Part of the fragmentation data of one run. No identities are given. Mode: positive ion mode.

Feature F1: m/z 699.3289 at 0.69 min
357.2135 100.0
240.1355 41.7
129.1012 19.3
358.2139 19.2
145.0490 17.6
163.0602 16.1
241.1412 11.8
359.2168 10.4
258.1491 9.9
164.0618 9.3
343.1208 8.3
130.1043 8.0
246.1783 6.6
325.1156 6.5

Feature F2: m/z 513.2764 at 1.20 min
513.2767 100.0
400.1947 72.2
383.1672 37.5
286.1540 24.6
268.1389 22.8
338.1550 19.6
320.1317 18.3
287.1476 17.6
209.0933 15.6
365.1524 15.3
166.0870 14.7
212.0947 14.7
467.2770 14.4
240.1472 13.5

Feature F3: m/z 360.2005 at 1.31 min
102.0912 100.0
123.1173 28.8
127.0401 22.2
360.2043 21.5
128.1067 15.9
84.0787 13.0
103.0954 10.2
97.0271 9.7
159.0261 8.8
145.0506 8.0
163.0611 7.4
85.0281 6.7
81.0690 6.3
109.0323 5.2

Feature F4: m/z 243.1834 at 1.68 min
102.0912 100.0
123.1163 26.2
128.1075 12.8
84.0812 11.2
85.0279 10.4
85.0852 5.8
103.0951 5.7
124.1198 4.7
184.1694 4.5
82.0653 4.0
105.0717 4.0
129.1125 4.0
81.0700 3.8
93.0692 3.7

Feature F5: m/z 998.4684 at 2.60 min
998.4646 100.0
301.0708 21.1
413.2104 11.3
671.2921 11.1
497.2373 10.2
441.1958 10.0
653.3712 8.7
328.1144 8.4
395.1557 8.2
540.2646 7.8
703.2579 7.4
753.0834 7.1
942.6274 6.9
653.2784 6.8

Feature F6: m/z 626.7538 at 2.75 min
199.0711 100.0
286.1045 84.2
624.0303 75.5
310.1774 72.0
147.1125 48.3
231.0977 46.5
130.0866 37.3
136.0777 31.3
147.0718 30.5
623.0236 30.1
310.1084 29.7
171.0776 27.6
577.7672 26.8
258.1077 26.6

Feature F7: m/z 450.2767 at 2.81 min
444.2371 100.0
214.1291 44.4
130.0864 39.3
285.2030 39.0
313.1983 38.7
197.1036 36.7
445.2415 29.4
147.1131 24.9
169.1337 23.4
296.1709 23.4
450.2797 18.6
416.2422 17.5
356.2355 14.5
197.1296 13.8

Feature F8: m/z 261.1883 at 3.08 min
85.0286 100.0
201.1139 22.1
144.1033 12.3
84.0801 10.3
130.0679 9.1
129.0792 8.5
185.9459 6.0
241.1004 6.0
118.1439 5.5
144.1383 5.2
184.9470 5.2
140.9840 5.1
141.0289 4.9
132.0759 4.7

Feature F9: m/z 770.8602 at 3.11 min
512.2916 100.0
183.1494 90.8
211.1472 81.5
339.6903 49.8
340.1865 43.7
102.0543 42.2
331.1736 41.9
696.3734 41.9
199.0755 37.7
456.7321 36.3
398.2491 35.9
404.7038 35.1
513.2969 31.4
697.3688 28.6

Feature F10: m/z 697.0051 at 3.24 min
358.1977 100.0
211.1434 53.3
183.1490 52.2
157.1341 39.2
511.2562 31.5
129.1026 29.5
359.1978 26.4
244.0921 24.5
133.0632 23.6
209.0950 23.6
609.3152 22.7
310.1764 22.6
181.0587 22.0
147.0782 20.9

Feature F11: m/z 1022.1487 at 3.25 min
1022.1445 100.0
112.0872 44.6
969.9639 23.1
211.1480 21.9
694.2988 16.5
693.7980 16.1
115.0851 15.5
695.8030 14.9
874.5886 14.5
854.8603 14.3
353.2242 14.1
969.4130 13.9
272.1371 13.7
856.3896 13.7

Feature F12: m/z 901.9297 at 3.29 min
187.1448 100.0
215.1392 61.6
344.1831 38.3
431.2108 35.5
544.2960 27.7
188.1433 24.7
189.0837 17.0
526.2777 16.4
414.2047 15.8
243.1346 14.6
310.1733 14.0
540.2632 14.0
511.2488 13.5
541.2772 13.3

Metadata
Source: Homo sapiens
Mass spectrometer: maXis
Material: breast milk
Method: RPLC positive mode, maXis impact HD
Project: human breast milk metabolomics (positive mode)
